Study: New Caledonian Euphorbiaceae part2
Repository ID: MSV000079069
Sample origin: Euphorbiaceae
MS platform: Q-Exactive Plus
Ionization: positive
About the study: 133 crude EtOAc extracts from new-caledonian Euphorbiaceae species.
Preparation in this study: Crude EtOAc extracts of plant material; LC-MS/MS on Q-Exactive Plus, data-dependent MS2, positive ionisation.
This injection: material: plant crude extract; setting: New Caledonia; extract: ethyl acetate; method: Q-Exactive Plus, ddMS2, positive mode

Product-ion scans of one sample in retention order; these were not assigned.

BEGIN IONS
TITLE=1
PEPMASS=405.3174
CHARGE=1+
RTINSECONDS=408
95.0866 23
109.1022 22
121.1021 21
133.1020 22
149.1335 22
185.1338 25
187.1492 53
213.1650 32
239.1807 100
405.3160 41
END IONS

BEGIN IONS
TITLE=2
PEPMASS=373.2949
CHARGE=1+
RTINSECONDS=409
57.0706 100
67.0549 28
69.0341 81
71.0862 89
81.0704 42
83.0860 30
85.1017 57
95.0860 72
99.0445 52
109.1015 36
END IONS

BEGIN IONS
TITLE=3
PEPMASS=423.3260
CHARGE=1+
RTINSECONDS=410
95.0859 21
107.0859 15
109.1015 19
119.0856 14
121.1014 17
187.1481 86
205.1587 13
213.1637 29
227.1792 17
239.1793 100
END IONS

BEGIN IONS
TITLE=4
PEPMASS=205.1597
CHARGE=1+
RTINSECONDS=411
95.0862 32
107.0862 57
119.0861 39
121.1018 64
133.1017 35
145.1017 100
175.1487 79
177.1644 30
187.1487 84
205.1593 75
END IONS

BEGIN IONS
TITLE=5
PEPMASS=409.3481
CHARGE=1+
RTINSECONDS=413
95.0859 76
107.0858 60
109.1015 46
121.1014 62
149.1324 71
163.1481 43
175.1481 41
177.1637 100
203.1794 96
205.1587 73
END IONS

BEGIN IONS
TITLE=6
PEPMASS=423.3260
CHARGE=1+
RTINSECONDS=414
64.0430 18
95.0863 19
107.0863 12
109.1019 19
119.0861 14
121.1019 17
187.1487 88
213.1647 31
227.1800 16
239.1801 100
END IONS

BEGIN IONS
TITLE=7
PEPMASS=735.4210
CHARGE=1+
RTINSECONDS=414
63.9727 6
253.0800 6
441.2365 15
457.2320 100
458.2351 10
499.2423 4
513.2593 4
514.2642 6
679.3582 10
735.4202 41
END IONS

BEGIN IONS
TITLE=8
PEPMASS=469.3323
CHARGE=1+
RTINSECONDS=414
81.0706 54
95.0861 33
107.0861 61
119.0861 51
121.1017 31
151.0757 100
163.1485 34
187.1485 41
189.1640 54
295.2425 74
END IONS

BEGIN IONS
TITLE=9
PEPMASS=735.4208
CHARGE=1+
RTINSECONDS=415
64.0362 7
253.0793 6
441.2364 15
442.2407 6
457.2320 100
458.2351 36
514.2645 6
679.3560 10
680.3605 6
735.4196 29
END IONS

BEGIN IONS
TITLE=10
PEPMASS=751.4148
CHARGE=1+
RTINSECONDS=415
167.0556 17
239.0644 18
399.1903 24
441.2374 30
457.2341 100
500.2513 23
675.3646 34
676.3699 23
703.3946 43
718.4172 17
END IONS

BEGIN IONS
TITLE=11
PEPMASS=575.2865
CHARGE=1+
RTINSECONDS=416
81.0706 2
93.0704 1
121.0290 2
142.9390 4
239.0868 2
455.3351 32
456.3386 4
471.3308 2
495.3282 9
575.2832 100
END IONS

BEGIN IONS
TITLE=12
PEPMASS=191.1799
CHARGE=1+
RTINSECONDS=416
69.0707 23
83.0862 16
93.0705 23
95.0862 67
107.0861 40
109.1017 43
121.1017 77
135.1172 66
149.1329 20
191.1799 100
END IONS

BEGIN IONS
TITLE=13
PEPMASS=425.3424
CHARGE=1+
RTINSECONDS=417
95.0861 13
107.0861 7
109.1016 9
121.1017 7
135.1171 9
147.0806 9
203.1434 100
204.1467 9
217.1593 8
425.3415 14
END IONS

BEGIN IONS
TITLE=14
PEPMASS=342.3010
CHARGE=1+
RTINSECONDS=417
57.0707 19
60.0452 100
71.0863 11
86.0607 77
87.0447 11
95.0862 17
104.0712 22
109.1017 16
264.2690 19
282.2796 29
END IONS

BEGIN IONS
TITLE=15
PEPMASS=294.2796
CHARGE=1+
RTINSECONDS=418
55.0550 61
57.0707 53
67.0549 50
69.0706 100
81.0705 89
83.0860 77
85.1017 76
95.0861 97
97.1017 49
109.1017 64
END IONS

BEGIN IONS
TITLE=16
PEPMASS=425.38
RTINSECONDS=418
81.0706 16
95.0861 42
107.0860 20
109.1016 25
121.1017 14
135.1172 18
161.1326 13
189.1638 15
203.1434 100
203.1793 13
END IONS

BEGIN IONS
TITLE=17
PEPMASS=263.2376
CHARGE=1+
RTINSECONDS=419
67.0551 70
69.0707 22
81.0706 100
83.0863 22
93.0706 22
95.0862 93
109.1018 59
121.1017 22
123.1174 27
263.2373 22
END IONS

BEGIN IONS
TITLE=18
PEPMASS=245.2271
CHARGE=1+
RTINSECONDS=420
81.0707 54
93.0706 44
95.0863 68
119.0862 47
121.1018 68
133.1017 74
147.1173 57
161.1330 89
175.1487 52
245.2272 100
END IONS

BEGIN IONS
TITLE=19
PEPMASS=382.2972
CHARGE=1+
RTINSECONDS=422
81.0707 11
84.0452 21
86.0609 20
95.0863 11
110.0608 75
112.0764 18
128.0713 11
140.0712 87
364.2859 100
365.2895 11
END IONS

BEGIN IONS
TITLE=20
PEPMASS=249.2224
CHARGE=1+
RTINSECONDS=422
67.0550 53
81.0706 91
95.0862 100
109.1017 59
119.0860 32
121.1016 33
133.1016 46
147.1172 35
231.2113 59
249.2217 43
END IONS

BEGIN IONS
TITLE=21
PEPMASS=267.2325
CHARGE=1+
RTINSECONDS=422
55.0551 41
57.0708 48
67.0550 38
69.0707 83
81.0706 83
83.0863 76
95.0862 100
97.1018 57
109.1017 65
231.2110 36
END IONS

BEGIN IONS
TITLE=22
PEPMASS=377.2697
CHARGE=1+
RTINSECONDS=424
67.0550 74
69.0707 40
79.0550 68
81.0706 94
93.0705 100
95.0862 90
107.0861 69
109.1018 40
121.1016 70
135.1172 65
END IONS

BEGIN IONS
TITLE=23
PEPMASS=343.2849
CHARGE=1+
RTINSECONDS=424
57.0707 100
67.0550 19
69.0342 23
69.0706 21
71.0863 78
81.0706 36
83.0862 27
85.1019 49
95.0861 54
109.1017 28
END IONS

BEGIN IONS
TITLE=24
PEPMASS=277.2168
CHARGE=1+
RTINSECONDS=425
67.0551 36
69.0708 27
71.0864 41
79.0550 53
81.0707 57
93.0706 100
95.0862 46
107.0862 67
121.1018 54
135.1173 66
END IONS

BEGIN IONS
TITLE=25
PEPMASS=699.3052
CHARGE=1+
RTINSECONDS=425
465.2298 100
501.2302 32
503.2455 91
504.2492 20
567.2991 53
568.3046 25
595.2929 48
597.2732 35
611.2897 22
612.2956 86
END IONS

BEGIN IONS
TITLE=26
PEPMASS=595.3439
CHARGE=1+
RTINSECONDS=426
436.2289 58
449.2379 78
451.2529 100
452.2574 21
453.2689 93
467.2419 16
470.2717 44
471.2786 21
484.2507 62
493.2873 61
END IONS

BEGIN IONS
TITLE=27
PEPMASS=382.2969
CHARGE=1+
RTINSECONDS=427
81.0708 7
84.0453 20
86.0609 24
95.0864 8
110.0608 79
112.0764 17
128.0713 9
140.0713 92
364.2861 100
365.2891 11
END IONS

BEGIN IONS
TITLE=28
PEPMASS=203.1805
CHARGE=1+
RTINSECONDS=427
95.0865 35
105.0708 28
107.0864 19
109.1021 28
119.0864 39
121.1021 15
133.1020 68
147.1176 64
161.1333 33
203.1805 100
END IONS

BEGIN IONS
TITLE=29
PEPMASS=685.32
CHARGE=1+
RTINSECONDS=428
460.2223 8
474.2403 9
486.2415 8
504.2515 8
534.2601 12
605.2798 9
606.2827 100
607.2854 40
634.2777 33
635.2801 12
END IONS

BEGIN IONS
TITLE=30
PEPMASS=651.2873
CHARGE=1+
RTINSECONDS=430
459.2206 9
485.2377 51
486.2124 10
515.2487 48
516.2526 9
531.2437 100
532.2463 17
559.2386 46
560.2408 8
591.2648 9
END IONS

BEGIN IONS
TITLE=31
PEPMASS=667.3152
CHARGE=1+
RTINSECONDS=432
459.2178 7
460.2250 8
461.2346 11
533.2557 36
534.2596 7
593.2773 37
594.2781 7
607.2929 100
608.2963 19
667.3141 25
END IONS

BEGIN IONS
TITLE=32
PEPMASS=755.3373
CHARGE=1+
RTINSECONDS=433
459.2193 13
473.2373 14
485.2386 18
503.2488 13
513.2320 14
515.2479 13
531.2437 16
677.3032 100
678.3074 20
705.2990 32
END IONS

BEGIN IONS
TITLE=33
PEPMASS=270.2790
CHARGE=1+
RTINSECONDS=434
57.0705 81
69.0704 2
71.0861 94
72.0893 3
81.0703 3
95.0859 2
102.0917 2
158.1538 100
159.1574 5
270.2787 91
END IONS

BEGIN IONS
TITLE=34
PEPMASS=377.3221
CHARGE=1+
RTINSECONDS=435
57.0708 30
69.0708 100
81.0707 19
83.0864 24
95.0862 8
157.1018 32
159.1174 19
251.1805 9
252.1881 9
377.3218 16
END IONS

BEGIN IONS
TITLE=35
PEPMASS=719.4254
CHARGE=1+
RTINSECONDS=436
63.9653 3
94.0271 1
163.0479 2
301.1793 1
370.1997 8
441.2368 19
442.2406 2
663.3596 1
719.4253 100
END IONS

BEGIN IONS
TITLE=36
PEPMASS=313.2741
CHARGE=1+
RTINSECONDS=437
57.0343 28
57.0706 100
67.0549 14
69.0705 17
71.0862 72
81.0704 20
83.0861 18
85.1017 41
95.0860 35
109.1016 19
END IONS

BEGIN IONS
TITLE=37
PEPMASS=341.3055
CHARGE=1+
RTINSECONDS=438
57.0343 28
57.0707 100
67.0550 17
69.0706 21
71.0863 78
81.0705 27
83.0862 21
85.1019 48
95.0861 38
109.1018 18
END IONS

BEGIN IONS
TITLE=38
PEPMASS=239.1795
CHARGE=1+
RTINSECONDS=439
57.0706 8
69.0706 4
81.0704 4
95.0860 6
155.0856 8
169.1013 46
183.1169 8
197.1326 8
211.1482 7
239.1795 100
END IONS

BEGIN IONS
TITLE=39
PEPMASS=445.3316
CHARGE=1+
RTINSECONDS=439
57.0707 21
69.0706 100
81.0705 21
83.0863 33
93.0703 14
95.0861 18
107.0861 15
109.1017 11
133.1013 18
145.1012 17
END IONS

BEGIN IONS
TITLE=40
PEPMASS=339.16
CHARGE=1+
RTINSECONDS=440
159.0118 24
169.0326 22
171.0121 21
172.9913 40
176.9862 60
187.0067 49
189.0065 24
191.0017 100
201.0225 22
205.0173 27
END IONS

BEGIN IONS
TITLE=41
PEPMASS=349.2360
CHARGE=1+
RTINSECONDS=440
81.0707 8
83.0867 6
195.1001 43
209.1149 22
235.1313 100
243.0135 5
249.1470 35
326.1379 6
331.1908 6
349.2362 97
END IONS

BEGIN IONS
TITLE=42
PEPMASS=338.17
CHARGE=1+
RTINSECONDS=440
131.0008 25
157.0165 25
165.0218 23
169.0166 26
170.9959 53
174.9908 60
185.0117 53
189.0064 100
191.0015 32
199.0273 23
END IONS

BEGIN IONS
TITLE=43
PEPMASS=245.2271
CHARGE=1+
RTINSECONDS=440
81.0708 55
95.0863 66
105.0707 41
119.0863 61
121.1019 54
133.1018 87
147.1175 72
161.1331 67
175.1489 54
245.2273 100
END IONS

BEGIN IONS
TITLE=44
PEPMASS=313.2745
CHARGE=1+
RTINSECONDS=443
57.0344 31
57.0708 100
67.0551 14
69.0707 18
71.0864 74
81.0707 23
83.0863 20
85.1019 44
95.0862 33
109.1018 17
END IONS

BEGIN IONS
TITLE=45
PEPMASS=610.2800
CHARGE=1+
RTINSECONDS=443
485.2349 50
486.2442 26
503.2460 24
515.2454 50
516.2486 32
531.2405 100
532.2438 70
550.2578 41
559.2350 55
560.2385 38
END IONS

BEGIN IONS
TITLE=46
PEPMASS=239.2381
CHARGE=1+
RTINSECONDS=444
55.0552 16
57.0709 100
67.0552 32
69.0708 20
71.0864 65
81.0707 39
83.0864 23
85.1020 27
95.0864 62
109.1019 19
END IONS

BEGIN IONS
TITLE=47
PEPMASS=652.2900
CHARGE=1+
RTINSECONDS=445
485.2394 17
487.2125 34
488.2175 18
515.2468 18
531.2415 30
532.2455 16
573.2525 100
574.2557 68
575.2668 58
603.2631 16
END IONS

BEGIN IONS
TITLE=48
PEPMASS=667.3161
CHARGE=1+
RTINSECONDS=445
459.2188 5
460.2253 6
461.2350 10
473.2360 3
533.2569 5
547.2735 4
575.2663 4
607.2942 100
608.2976 17
667.3154 16
END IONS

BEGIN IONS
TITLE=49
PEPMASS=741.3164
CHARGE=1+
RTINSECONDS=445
465.2297 95
466.2353 20
492.2095 20
501.2294 34
503.2455 100
504.2501 30
609.3082 44
637.3029 29
639.2838 36
654.3076 66
END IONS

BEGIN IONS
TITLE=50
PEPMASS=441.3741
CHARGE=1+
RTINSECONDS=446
69.0708 33
81.0707 80
95.0864 100
107.0863 32
109.1020 53
121.1019 36
123.1175 32
135.1175 34
137.1332 68
149.1332 26
END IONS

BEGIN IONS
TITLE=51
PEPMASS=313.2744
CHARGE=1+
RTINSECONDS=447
57.0343 29
57.0707 100
67.0550 16
69.0706 18
71.0863 85
81.0705 27
83.0862 23
85.1018 42
95.0861 37
109.1017 19
END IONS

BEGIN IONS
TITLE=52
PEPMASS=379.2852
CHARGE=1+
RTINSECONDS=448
67.0550 78
69.0707 27
79.0549 17
81.0706 100
83.0862 20
93.0705 25
95.0862 87
109.1017 44
121.1016 17
123.1173 18
END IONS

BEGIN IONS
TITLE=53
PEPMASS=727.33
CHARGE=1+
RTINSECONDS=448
460.2220 10
486.2399 15
504.2494 11
516.2493 11
532.2436 14
606.2807 10
648.2912 100
649.2938 41
676.2859 35
677.2889 15
END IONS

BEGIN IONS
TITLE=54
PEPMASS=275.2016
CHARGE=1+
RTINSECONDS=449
64.0013 4
107.0863 4
119.0862 6
121.1018 6
159.1175 11
173.1331 8
187.1488 17
229.1959 100
230.1994 8
275.2016 7
END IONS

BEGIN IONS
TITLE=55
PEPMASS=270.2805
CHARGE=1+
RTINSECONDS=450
57.0709 9
67.0552 6
71.0865 6
74.0610 5
88.0766 17
102.0923 11
109.1020 8
116.1078 3
158.1548 3
270.2804 100
END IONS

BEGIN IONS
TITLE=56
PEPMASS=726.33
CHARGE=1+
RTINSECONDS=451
117.0559 48
515.2491 29
531.2437 70
532.2477 46
559.2372 30
560.2408 25
647.2919 97
648.2951 100
675.2872 27
676.2898 29
END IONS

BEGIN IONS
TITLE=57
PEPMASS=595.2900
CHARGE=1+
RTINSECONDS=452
448.2232 5
460.2263 5
461.2332 15
462.2396 15
493.2617 4
506.2291 9
533.2612 8
534.2632 100
535.2662 38
595.2877 34
END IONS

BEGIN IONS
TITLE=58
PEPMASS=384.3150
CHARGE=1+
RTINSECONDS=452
81.0712 8
82.0665 7
84.0457 21
86.0614 22
95.0869 9
110.0614 62
112.0770 10
140.0720 80
366.3037 100
367.3072 10
END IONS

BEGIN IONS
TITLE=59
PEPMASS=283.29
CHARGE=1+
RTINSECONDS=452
57.0713 79
58.0302 50
69.0714 100
71.0871 50
81.0714 45
83.0871 98
95.0872 47
97.1028 82
100.0774 39
114.0930 38
END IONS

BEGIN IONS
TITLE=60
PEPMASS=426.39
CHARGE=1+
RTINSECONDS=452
69.0714 44
81.0715 46
95.0871 79
107.0872 47
109.1029 73
121.1029 47
135.1186 52
147.1187 41
203.1820 82
217.1978 100
END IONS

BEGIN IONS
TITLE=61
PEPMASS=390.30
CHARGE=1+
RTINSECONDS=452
57.0713 21
69.0712 26
71.0869 22
81.0713 11
89.0611 24
95.0869 23
133.1030 18
149.0253 100
308.2986 85
390.3009 85
END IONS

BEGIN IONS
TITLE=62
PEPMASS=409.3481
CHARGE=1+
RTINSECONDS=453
69.0707 58
81.0706 59
95.0862 100
107.0862 66
109.1018 72
121.1017 69
149.1329 54
177.1643 62
203.1802 75
205.1594 45
END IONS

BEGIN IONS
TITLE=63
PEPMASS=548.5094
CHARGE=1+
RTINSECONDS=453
60.0456 100
67.0555 9
69.0711 8
81.0711 12
83.0868 6
95.0868 14
109.1023 6
280.2661 12
282.2814 8
294.2815 10
END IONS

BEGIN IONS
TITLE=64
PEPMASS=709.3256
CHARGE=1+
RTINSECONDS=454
459.2190 8
460.2254 10
461.2341 14
473.2340 6
533.2567 10
593.2778 10
607.2922 5
649.3040 100
650.3064 20
709.3251 33
END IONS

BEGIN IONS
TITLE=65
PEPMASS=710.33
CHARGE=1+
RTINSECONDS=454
460.2249 16
461.2336 23
462.2372 9
533.2568 12
534.2599 9
593.2781 12
649.3040 100
650.3071 79
651.3102 10
710.3283 29
END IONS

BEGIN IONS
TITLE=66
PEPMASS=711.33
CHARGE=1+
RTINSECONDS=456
460.2217 8
461.2310 15
462.2364 17
474.2380 7
534.2596 12
594.2809 11
649.3043 8
650.3067 100
651.3091 41
711.3301 15
END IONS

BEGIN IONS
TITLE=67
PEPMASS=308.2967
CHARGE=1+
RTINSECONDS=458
55.0552 50
58.0297 53
67.0552 55
69.0707 94
81.0707 86
83.0864 70
95.0863 100
97.1020 45
109.1019 58
308.2957 61
END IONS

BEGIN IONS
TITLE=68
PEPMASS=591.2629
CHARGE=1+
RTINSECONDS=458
63.8979 3
473.2347 3
477.2292 3
487.2534 3
503.1996 4
531.2411 40
532.2455 12
562.2236 5
563.2737 3
591.2623 100
END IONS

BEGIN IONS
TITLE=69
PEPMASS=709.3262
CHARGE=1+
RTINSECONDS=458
117.0559 25
459.2202 17
460.2278 15
461.2365 19
533.2595 95
534.2625 17
593.2808 95
649.3074 100
650.3109 22
709.3298 39
END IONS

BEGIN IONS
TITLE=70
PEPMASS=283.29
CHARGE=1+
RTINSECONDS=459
55.0555 36
57.0712 69
69.0712 100
71.0869 44
81.0713 47
83.0869 94
95.0870 48
97.1026 85
111.1183 33
135.1183 32
END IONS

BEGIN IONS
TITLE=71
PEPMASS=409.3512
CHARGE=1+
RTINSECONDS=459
69.0712 100
81.0713 54
95.0869 76
107.0870 46
109.1027 67
121.1026 47
147.1183 44
149.1340 45
161.1342 43
203.1815 57
END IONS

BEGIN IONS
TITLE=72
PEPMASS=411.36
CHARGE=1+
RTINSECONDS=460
69.0708 74
81.0707 78
83.0864 51
95.0863 100
107.0863 43
109.1019 65
121.1019 40
133.1018 42
147.1176 47
159.1174 50
END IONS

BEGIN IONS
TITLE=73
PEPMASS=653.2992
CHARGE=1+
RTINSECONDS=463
492.2140 2
493.2636 2
503.2457 21
504.2489 4
521.2571 13
537.2518 3
547.2353 3
562.2928 3
565.2465 100
566.2491 15
END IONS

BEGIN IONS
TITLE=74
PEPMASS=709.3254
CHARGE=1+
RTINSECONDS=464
459.2162 5
460.2264 9
461.2341 13
533.2560 11
547.2719 5
575.2664 5
593.2770 5
649.3035 100
650.3065 19
709.3250 16
END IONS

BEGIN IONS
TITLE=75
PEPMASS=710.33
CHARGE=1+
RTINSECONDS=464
460.2248 12
461.2334 21
462.2365 10
533.2556 16
534.2588 10
593.2767 8
649.3034 100
650.3066 77
651.3082 8
710.3278 12
END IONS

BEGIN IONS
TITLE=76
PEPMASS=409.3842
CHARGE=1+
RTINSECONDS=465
69.0706 39
81.0706 54
95.0862 100
107.0862 44
109.1017 83
121.1017 54
123.1174 43
135.1172 46
137.1329 36
149.1328 50
END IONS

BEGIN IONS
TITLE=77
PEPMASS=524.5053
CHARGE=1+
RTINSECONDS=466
60.0452 100
67.0550 8
69.0707 7
81.0706 12
83.0863 6
95.0862 15
109.1017 6
270.2797 27
280.2640 17
298.2746 7
END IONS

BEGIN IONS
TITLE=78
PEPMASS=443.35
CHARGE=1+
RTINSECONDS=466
81.0705 28
95.0861 40
97.0653 100
107.0860 19
109.0652 92
109.1016 29
121.1016 19
133.1015 19
135.1170 24
383.2950 21
END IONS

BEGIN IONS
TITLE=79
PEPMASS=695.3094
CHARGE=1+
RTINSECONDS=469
87.0452 8
503.2484 6
531.2425 12
575.2697 100
576.2722 15
603.2646 24
617.2802 28
618.2840 6
635.2910 10
645.2745 9
END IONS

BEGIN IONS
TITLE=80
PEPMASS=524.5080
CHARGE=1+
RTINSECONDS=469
60.0457 100
67.0556 7
69.0713 7
74.0614 7
81.0712 11
83.0868 6
95.0869 12
270.2818 26
280.2663 17
298.2774 8
END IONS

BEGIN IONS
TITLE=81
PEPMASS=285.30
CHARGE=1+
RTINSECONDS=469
57.0712 30
69.0713 9
71.0869 15
74.0614 17
83.0870 8
85.1026 7
88.0771 66
102.0928 40
116.1085 13
285.3010 100
END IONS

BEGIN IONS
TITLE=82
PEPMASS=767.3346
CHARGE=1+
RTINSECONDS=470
159.0664 35
485.2375 36
503.2480 22
513.2310 19
515.2484 28
531.2429 79
559.2383 40
689.3019 100
690.3065 23
717.2962 35
END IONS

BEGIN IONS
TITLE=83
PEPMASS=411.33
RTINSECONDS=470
69.0713 67
81.0713 76
95.0870 100
109.1027 41
123.1183 35
135.1184 27
137.1340 85
173.0980 84
175.1136 31
191.1087 100
END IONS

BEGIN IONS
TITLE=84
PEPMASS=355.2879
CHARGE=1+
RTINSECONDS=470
57.0712 100
67.0556 20
69.0713 18
71.0869 86
81.0713 35
83.0870 27
85.1026 53
95.0870 59
97.1026 14
109.1027 26
END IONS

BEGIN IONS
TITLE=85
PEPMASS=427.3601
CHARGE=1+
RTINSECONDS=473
57.0708 27
69.0707 36
81.0707 63
83.0863 38
95.0863 63
97.0655 100
107.0862 24
109.0655 87
109.1018 58
123.1174 23
END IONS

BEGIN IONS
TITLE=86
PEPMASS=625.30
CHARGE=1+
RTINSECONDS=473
460.2203 6
486.2414 10
504.2512 6
518.2697 6
536.2783 7
545.2588 9
546.2615 100
547.2644 44
574.2565 31
575.2595 15
END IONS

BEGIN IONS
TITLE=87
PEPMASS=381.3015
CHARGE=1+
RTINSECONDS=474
55.0553 47
57.0710 29
67.0553 48
69.0710 100
81.0709 70
83.0866 73
95.0866 93
97.1022 49
109.1022 41
121.1021 36
END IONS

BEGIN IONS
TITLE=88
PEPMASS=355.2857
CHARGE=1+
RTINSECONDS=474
57.0709 100
64.0128 22
69.0708 29
71.0865 71
81.0707 40
83.0864 31
85.1020 47
95.0864 67
109.1020 35
355.2835 86
END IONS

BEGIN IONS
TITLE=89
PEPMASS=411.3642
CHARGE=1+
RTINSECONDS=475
69.0708 73
81.0707 96
83.0864 41
95.0863 100
107.0863 48
109.1019 50
135.1174 41
145.1018 42
147.1174 46
157.1019 41
END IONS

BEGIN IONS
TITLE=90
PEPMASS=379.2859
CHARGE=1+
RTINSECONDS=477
67.0551 73
69.0708 31
81.0707 100
83.0863 21
93.0706 25
95.0863 95
107.0862 20
109.1018 47
121.1017 22
123.1175 23
END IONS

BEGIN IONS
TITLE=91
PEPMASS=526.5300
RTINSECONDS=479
57.0712 7
60.0458 100
71.0869 7
89.0612 13
95.0870 6
252.2715 6
264.2715 6
270.2819 33
282.2820 30
300.2930 16
END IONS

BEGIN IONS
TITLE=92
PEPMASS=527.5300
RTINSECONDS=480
56.0508 6
57.0713 9
60.0458 100
71.0870 8
89.0613 15
270.2823 27
271.2853 9
282.2824 25
283.2863 9
300.2932 10
END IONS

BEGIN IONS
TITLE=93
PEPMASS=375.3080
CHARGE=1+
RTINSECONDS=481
69.0711 100
83.0868 26
157.1025 21
209.1342 19
223.1500 20
235.1500 22
249.1658 63
250.1732 47
251.1811 32
375.3076 44
END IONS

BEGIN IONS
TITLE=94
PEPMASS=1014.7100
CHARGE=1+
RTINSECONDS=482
1013.7085 95
1014.7117 100
END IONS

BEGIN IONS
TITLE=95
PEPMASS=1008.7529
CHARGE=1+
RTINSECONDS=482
71.0870 23
73.0663 11
83.0871 4
85.1028 20
87.0457 19
89.0613 100
97.1029 4
117.0927 7
133.0877 24
177.1143 3
END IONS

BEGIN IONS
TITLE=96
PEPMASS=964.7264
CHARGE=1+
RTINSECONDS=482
69.0715 5
71.0872 28
73.0664 12
83.0872 4
85.1029 20
87.0458 17
89.0614 100
97.1030 5
117.0928 6
133.0879 22
END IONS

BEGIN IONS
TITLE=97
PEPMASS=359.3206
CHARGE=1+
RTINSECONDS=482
57.0714 100
67.0559 22
69.0716 17
71.0872 80
81.0716 36
83.0871 20
85.1029 49
95.0873 47
97.1030 19
109.1030 25
END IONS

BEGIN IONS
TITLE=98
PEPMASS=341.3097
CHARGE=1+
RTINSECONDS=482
57.0350 30
57.0714 100
69.0715 15
71.0872 77
81.0716 25
83.0873 19
85.1029 50
95.0873 31
97.1030 14
109.1030 15
END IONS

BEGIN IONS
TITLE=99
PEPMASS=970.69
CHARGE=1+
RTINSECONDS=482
969.6781 98
970.6813 100
END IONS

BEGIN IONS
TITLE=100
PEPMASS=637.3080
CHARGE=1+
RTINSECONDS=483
459.2187 7
473.2375 20
485.2379 9
503.2485 8
515.2483 5
531.2478 6
549.2921 8
559.2759 100
560.2789 18
587.2704 20
END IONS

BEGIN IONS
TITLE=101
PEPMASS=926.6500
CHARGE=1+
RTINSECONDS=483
925.6489 100
926.6523 97
END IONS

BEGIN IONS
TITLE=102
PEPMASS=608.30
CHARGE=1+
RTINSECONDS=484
447.2174 5
460.2267 16
461.2349 21
462.2393 11
473.2358 5
505.2209 5
547.2739 100
548.2772 85
549.2799 10
608.2985 47
END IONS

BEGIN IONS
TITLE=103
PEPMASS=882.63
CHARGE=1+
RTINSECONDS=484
881.6223 100
882.6251 95
END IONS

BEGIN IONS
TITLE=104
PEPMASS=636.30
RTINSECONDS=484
459.2185 7
473.2366 19
485.2368 10
499.2155 4
503.2471 11
515.2477 5
531.2460 6
549.2903 11
559.2742 100
587.2689 21
END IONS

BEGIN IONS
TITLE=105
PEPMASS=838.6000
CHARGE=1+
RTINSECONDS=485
64.0148 2
838.5969 100
END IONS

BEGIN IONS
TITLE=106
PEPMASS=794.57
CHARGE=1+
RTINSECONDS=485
793.5670 100
794.5701 79
END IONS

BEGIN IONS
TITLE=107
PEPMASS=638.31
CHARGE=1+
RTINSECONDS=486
473.2342 24
474.2386 12
485.2353 11
486.2447 9
503.2453 10
549.2883 8
559.2724 100
560.2754 72
587.2670 20
588.2700 13
END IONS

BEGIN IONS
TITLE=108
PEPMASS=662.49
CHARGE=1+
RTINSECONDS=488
661.4871 100
662.4907 85
END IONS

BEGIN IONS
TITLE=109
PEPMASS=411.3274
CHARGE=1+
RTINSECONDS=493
57.0708 20
69.0707 100
81.0707 32
83.0863 32
95.0863 24
107.0862 21
109.1019 18
133.1018 14
147.1173 14
411.3241 22
END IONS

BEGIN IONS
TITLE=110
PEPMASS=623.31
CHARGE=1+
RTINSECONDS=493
460.2221 7
461.2293 14
462.2362 17
474.2386 5
534.2549 14
561.2885 7
562.2900 100
563.2929 37
594.2769 10
623.3139 17
END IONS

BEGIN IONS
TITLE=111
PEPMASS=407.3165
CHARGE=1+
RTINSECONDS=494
93.0705 18
105.0704 6
107.0861 39
109.1017 5
121.0652 13
133.1016 53
135.1171 19
161.0964 51
179.1070 100
180.1102 7
END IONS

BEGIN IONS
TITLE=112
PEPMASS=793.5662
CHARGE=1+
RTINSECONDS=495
81.0706 1
93.0704 1
95.0862 1
107.0862 1
793.5628 100
END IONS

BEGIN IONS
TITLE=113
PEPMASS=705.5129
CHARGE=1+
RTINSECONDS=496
81.0703 1
89.0602 1
95.0859 1
645.4700 1
705.5112 100
END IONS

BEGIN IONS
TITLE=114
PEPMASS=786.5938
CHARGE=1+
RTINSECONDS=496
57.0705 2
60.0451 3
74.0606 3
81.0704 3
87.0444 2
89.0602 20
95.0859 3
133.0860 6
311.2943 100
312.2976 11
END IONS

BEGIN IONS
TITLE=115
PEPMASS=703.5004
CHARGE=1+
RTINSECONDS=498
89.0607 1
307.1537 1
419.2272 3
703.4998 100
END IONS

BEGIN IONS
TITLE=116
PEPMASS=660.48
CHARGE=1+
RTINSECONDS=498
89.0611 1
375.2029 3
376.2069 1
660.4811 100
END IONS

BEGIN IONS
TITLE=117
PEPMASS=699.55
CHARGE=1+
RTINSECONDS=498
57.0704 4
71.0860 3
81.0703 2
83.0860 2
85.1015 2
89.0600 24
95.0859 2
133.0858 6
311.2939 100
312.2972 34
END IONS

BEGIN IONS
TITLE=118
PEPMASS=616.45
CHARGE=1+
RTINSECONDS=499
331.1719 3
332.1766 1
616.4467 100
END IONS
